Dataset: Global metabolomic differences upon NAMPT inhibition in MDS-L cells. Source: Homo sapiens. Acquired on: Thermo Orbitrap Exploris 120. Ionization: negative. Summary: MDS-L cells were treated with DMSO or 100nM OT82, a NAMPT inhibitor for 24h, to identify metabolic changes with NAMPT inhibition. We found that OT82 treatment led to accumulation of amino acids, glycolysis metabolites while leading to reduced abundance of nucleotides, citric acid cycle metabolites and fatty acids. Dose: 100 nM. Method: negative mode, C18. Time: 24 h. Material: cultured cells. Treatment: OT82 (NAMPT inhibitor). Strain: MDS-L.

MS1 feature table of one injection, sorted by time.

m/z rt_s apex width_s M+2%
817.010 50 2.0e5 4 -
650.491 50 1.9e5 3 -
706.487 50 1.8e5 2 -
840.970 50 1.8e5 3 -
751.960 50 1.6e5 5 -
784.029 50 1.5e5 2 -
925.019 50 1.5e5 4 -
847.989 50 1.4e5 4 -
826.478 50 1.4e5 3 -
399.980 50 1.2e5 7 -
615.953 50 1.1e5 2 -
892.005 50 1.1e5 3 -
750.980 50 4.2e5 4 -
895.998 50 2.6e5 4 -
787.988 50 2.4e5 4 -
852.951 50 2.0e5 4 -
690.950 50 2.0e5 6 -
799.970 50 1.9e5 4 -
113.993 50 1.7e5 5 -
621.024 50 1.6e5 5 -
801.973 50 1.6e5 4 -
810.002 50 1.4e5 3 -
927.946 50 1.2e5 2 -
881.003 50 1.0e5 3 -
510.980 50 1.0e5 4 -
344.979 50 9.9e4 3 -
414.006 50 8.2e4 3 -
676.964 51 2.3e5 4 -
780.503 51 2.3e5 4 -
411.991 51 2.2e5 6 -
238.994 51 1.9e5 6 -
683.982 51 1.6e5 4 -
666.943 51 1.6e5 5 -
833.963 51 1.5e5 3 -
322.995 51 1.4e5 5 -
870.493 51 1.3e5 2 -
561.981 51 1.3e5 3 -
666.986 51 1.2e5 2 -
846.978 51 1.2e5 1 -
146.035 51 1.1e5 2 -
429.023 51 9.3e4 2 -
524.996 51 4.2e5 6 -
576.952 51 3.0e5 3 -
306.981 51 2.3e5 7 -
500.977 51 1.7e5 5 -
669.957 51 1.6e5 2 -
599.962 51 1.4e5 3 -
173.104 51 1.2e5 5 -
418.974 51 1.1e5 3 -
464.959 51 1.1e5 4 -
606.942 51 9.7e4 2 -
754.949 51 8.3e4 1 -
380.935 51 1.5e5 3 -
664.942 51 1.0e5 1 -
820.919 51 8.4e4 2 -
818.927 51 7.5e4 1 -
278.986 51 2.1e5 5 -
428.977 51 1.7e5 6 -
185.043 51 1.7e5 12 -
456.972 51 1.3e5 3 -
378.955 51 9.4e4 3 -
350.963 51 7.5e4 2 -
374.969 51 6.7e4 2 -
716.913 51 6.3e4 1 -
532.983 52 3.8e5 6 -
600.971 52 1.8e5 6 -
142.975 52 1.5e5 5 -
548.957 52 1.4e5 5 -
97.041 52 1.2e5 4 -
466.954 52 1.2e5 4 -
412.946 52 1.2e5 4 -
628.966 52 9.7e4 1 -
484.920 52 9.4e4 3 -
322.968 52 9.2e4 2 -
127.040 52 6.6e4 2 -
388.959 52 6.3e4 3 -
336.971 52 5.1e4 2 -
264.971 52 4.8e4 2 -
116.929 52 3.3e5 6 -
450.980 52 3.2e5 4 -
426.961 52 2.6e5 7 -
386.943 52 1.9e5 4 -
598.955 52 1.6e5 6 -
518.967 52 1.5e5 3 -
536.933 52 1.3e5 3 -
298.932 52 1.3e5 7 -
346.974 52 1.3e5 4 -
566.923 52 1.2e5 2 -
590.942 52 1.2e5 2 -
330.943 52 8.5e4 4 -
332.003 52 7.7e4 2 -
584.939 52 7.4e4 3 -
470.943 52 6.5e4 1 -
634.910 52 6.2e4 2 -
606.915 52 5.3e4 2 -
551.953 52 4.7e4 2 -
317.977 52 2.1e5 28 -
344.958 52 2.1e5 5 -
494.949 52 1.6e5 6 -
516.952 52 1.0e5 3 -
